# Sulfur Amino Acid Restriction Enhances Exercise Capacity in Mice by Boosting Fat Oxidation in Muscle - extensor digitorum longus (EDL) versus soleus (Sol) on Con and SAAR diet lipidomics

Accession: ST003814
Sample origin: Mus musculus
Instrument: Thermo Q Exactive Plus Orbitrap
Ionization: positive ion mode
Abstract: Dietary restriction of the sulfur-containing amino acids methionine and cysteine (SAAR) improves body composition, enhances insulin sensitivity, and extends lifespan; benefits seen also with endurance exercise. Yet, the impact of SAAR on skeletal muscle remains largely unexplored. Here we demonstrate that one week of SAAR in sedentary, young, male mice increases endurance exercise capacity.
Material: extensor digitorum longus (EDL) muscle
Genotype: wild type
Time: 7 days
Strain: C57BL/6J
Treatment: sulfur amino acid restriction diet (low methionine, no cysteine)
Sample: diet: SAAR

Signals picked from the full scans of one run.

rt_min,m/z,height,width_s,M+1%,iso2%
6.07,600.323,3.2e6,15,25,4
6.14,526.286,3.7e6,21,22,4
6.28,540.301,5.7e6,15,26,-
6.28,313.179,4.8e6,15,24,-
6.28,614.338,2.8e6,15,30,-
6.31,548.343,3.9e6,14,28,-
6.31,452.249,3.6e6,22,20,-
6.31,522.327,3.2e6,14,26,-
6.33,466.264,1.1e7,14,23,3
6.33,331.190,2.8e6,15,18,-
6.38,672.380,1.9e6,22,-,-
6.40,448.290,7.2e6,11,22,-
6.40,474.306,5.1e6,11,26,-
6.40,420.259,4.1e6,33,23,-
6.40,462.306,2.8e6,24,23,-
6.42,392.227,1.4e7,13,20,-
6.42,288.289,9.2e6,19,20,-
6.42,270.206,1.9e6,8,-,-
6.45,584.327,8.3e6,22,28,-
6.45,347.185,6.3e6,10,23,-
6.45,450.269,3.3e6,32,26,-
6.45,598.343,3.1e6,22,31,-
6.45,596.328,2.9e6,29,30,-
6.45,436.269,2.5e6,14,26,-
6.47,315.159,5.3e6,10,22,-
6.47,822.432,4.8e6,10,38,-
6.49,753.351,1.9e6,10,39,-
6.52,510.291,1.6e7,14,25,4
6.52,748.395,1.2e7,11,39,10
6.52,642.369,2.6e6,22,35,-
6.52,556.296,2.3e6,15,-,-
6.52,566.353,2.2e6,28,27,-
6.52,538.322,2.1e6,25,25,-
6.54,674.359,3.0e7,10,32,6
6.54,568.333,4.1e6,24,27,-
6.54,679.314,3.9e6,10,35,-
6.54,524.306,3.8e6,26,26,-
6.54,522.291,3.8e6,31,24,-
6.54,592.369,2.8e6,29,-,-
6.54,376.211,2.0e6,22,-,-
6.56,482.259,4.5e6,11,22,-
6.56,512.306,3.3e6,11,31,-
6.56,456.280,2.7e6,8,-,-
6.56,806.438,2.3e6,11,38,-
6.59,600.322,6.3e7,10,30,7
6.59,605.278,8.1e6,8,25,-
6.59,732.401,5.2e6,11,35,-
6.59,682.400,3.9e6,12,33,-
6.59,370.295,2.7e6,8,-,-
6.59,654.369,2.7e6,19,33,-
6.59,628.354,2.6e6,10,-,-
6.59,656.385,2.6e6,11,28,-
6.59,343.295,2.0e6,7,-,-
6.59,265.179,2.0e6,18,-,-
6.59,506.332,1.9e6,31,-,-
6.61,436.254,3.1e7,10,21,2
6.61,658.364,6.8e6,11,31,-
6.61,448.254,4.3e6,24,21,-
6.61,492.316,4.2e6,15,26,-
6.61,438.269,3.8e6,11,18,-
6.61,518.332,3.4e6,21,30,-
6.61,580.333,3.2e6,24,32,-
6.61,464.285,2.9e6,17,-,-
6.61,730.385,2.8e6,15,36,-
6.61,441.209,2.2e6,17,-,-
6.61,402.284,2.0e6,22,-,-
6.61,428.300,2.0e6,21,-,-
6.61,638.374,1.9e6,26,35,-
6.63,526.286,1.1e8,8,26,5
6.63,346.222,1.2e7,11,17,-
6.63,318.191,8.8e6,8,14,-
6.63,608.364,7.1e6,11,30,-
6.63,408.222,6.5e6,8,15,-
6.63,582.348,4.9e6,8,28,-
6.63,554.317,4.4e6,10,24,-
6.63,494.296,3.9e6,36,24,-
6.63,663.320,2.6e6,11,27,-
6.63,564.338,2.5e6,26,30,-
6.66,531.241,9.8e6,10,25,-
6.66,656.348,4.8e6,17,30,-
6.66,862.464,3.4e6,14,37,-
6.66,589.283,2.8e6,14,31,-
6.66,400.269,2.7e6,15,22,-
6.66,267.159,2.6e6,12,-,-
6.66,468.280,2.2e6,14,-,-
6.68,374.253,4.0e6,14,16,-
6.70,788.427,5.6e6,12,40,-
6.70,416.264,3.3e6,14,22,-
6.70,515.246,2.9e6,12,24,-
6.73,452.249,1.4e8,10,23,3
6.73,534.327,8.1e6,14,28,-
6.73,457.204,7.2e6,10,19,-
6.73,508.311,7.0e6,12,25,-
6.73,506.296,3.3e6,29,29,-
6.73,772.432,2.8e6,21,39,-
6.73,478.264,2.6e6,19,-,-
6.73,638.338,2.1e6,32,30,-
6.73,367.172,1.9e6,11,-,-
6.73,499.251,1.8e6,21,-,-
6.75,362.217,4.7e7,10,18,-
6.75,714.390,8.7e6,14,31,-
6.75,418.243,8.5e6,11,16,-
6.75,582.312,8.4e6,17,22,-
6.75,508.275,8.2e6,14,23,-
6.75,492.280,7.3e6,21,-,-
6.75,418.279,5.9e6,12,23,-
6.75,480.280,5.8e6,11,20,-
6.75,550.322,5.0e6,26,23,-
6.75,386.253,4.9e6,11,17,-
6.75,444.295,4.8e6,12,24,-
6.75,624.359,4.7e6,24,27,-
6.75,390.248,4.3e6,11,14,-
6.75,698.395,4.0e6,22,34,-
6.75,490.301,3.4e6,21,22,-
6.75,368.243,3.1e6,10,-,-
6.75,304.299,3.0e6,10,-,-
6.75,325.201,2.9e6,17,-,-
6.75,360.238,2.7e6,13,-,-
6.75,564.301,2.5e6,19,26,-
6.75,548.307,2.5e6,22,24,-
6.75,622.343,2.4e6,28,-,-
6.75,606.348,2.3e6,25,30,-
6.75,432.295,2.3e6,14,-,-
6.75,394.243,2.2e6,10,-,-
6.75,388.269,2.1e6,18,-,-
6.75,420.222,2.1e6,14,-,-
6.75,462.269,2.1e6,18,-,-
6.75,846.469,1.9e6,18,48,-
6.75,474.269,1.9e6,17,-,-
6.75,696.380,1.9e6,31,34,-
6.75,446.275,1.9e6,33,-,-
6.77,434.238,5.8e6,14,21,-
6.77,432.259,5.4e6,11,20,-
6.77,376.233,2.3e6,33,-,-
6.79,640.354,1.0e7,15,29,-
6.79,758.351,2.6e6,10,67,-
6.79,334.186,2.5e6,11,-,-
6.79,313.237,1.9e6,11,-,-
6.82,383.167,4.5e6,13,18,-
6.82,801.370,3.7e6,10,73,-
6.82,442.316,2.0e6,18,22,-
6.84,378.212,1.3e8,13,19,2
6.84,434.274,1.2e7,15,23,-
6.84,460.290,1.1e7,15,25,-
6.84,311.185,6.1e6,11,22,-
6.84,406.243,6.0e6,14,19,-
6.84,323.221,1.9e6,14,-,-
6.86,476.285,5.3e6,25,21,-
6.86,402.248,5.0e6,24,17,-
6.86,887.407,4.9e6,10,95,-
6.86,448.290,4.5e6,15,25,-
6.86,844.388,4.4e6,10,90,-
6.86,273.148,4.1e6,8,17,-
6.86,458.311,1.9e6,49,27,-
6.89,930.426,5.3e6,10,102,-
6.91,973.444,4.5e6,8,100,-
6.93,566.317,9.3e6,26,28,-
6.98,404.264,2.1e6,25,-,-
7.00,484.270,3.4e6,17,33,-
7.00,706.328,2.4e6,10,76,-
7.00,337.104,2.3e6,8,18,-
7.03,295.226,4.1e6,17,19,-
7.05,749.347,2.9e6,8,83,-
7.07,835.384,5.1e6,8,86,-
7.07,792.365,4.1e6,8,79,-
7.07,320.207,1.9e6,8,-,-
7.10,358.201,6.9e6,21,22,-
7.10,878.402,4.6e6,8,83,-
7.10,271.206,1.8e6,21,21,-
7.12,921.420,3.7e6,10,90,-
7.14,277.180,3.7e8,8,19,2
7.14,299.162,2.5e7,10,16,-
7.14,295.190,8.3e6,11,21,-
7.14,337.237,7.3e6,10,21,-
7.14,294.206,4.9e6,7,17,-
7.14,376.284,3.8e6,11,24,-
7.14,575.334,3.0e6,7,44,-
7.14,964.439,2.8e6,13,101,-
7.14,291.231,2.6e6,13,20,-
7.14,343.295,1.9e6,10,20,-
7.17,279.230,7.2e6,10,18,-
7.17,297.242,5.7e6,10,19,-
7.17,316.321,2.6e6,20,22,-
7.17,396.310,2.1e6,8,23,-
7.24,311.164,8.9e6,8,19,-
7.24,372.310,5.2e6,10,23,-
7.24,287.164,2.3e6,8,21,-
7.33,418.258,6.6e6,14,25,-
7.33,293.247,2.0e6,15,21,-
7.35,321.242,5.3e6,13,21,-
7.35,265.180,4.5e6,14,20,-
7.35,332.331,2.7e6,15,-,-
7.35,310.201,1.9e6,11,-,-
7.38,319.227,2.1e7,14,22,2
7.38,261.185,5.0e6,13,17,-
7.38,359.219,4.1e6,13,20,-
7.38,436.342,4.1e6,13,26,-
7.42,355.284,3.4e6,10,22,-
7.42,440.268,2.1e6,14,21,-
7.45,354.264,2.2e6,11,19,-
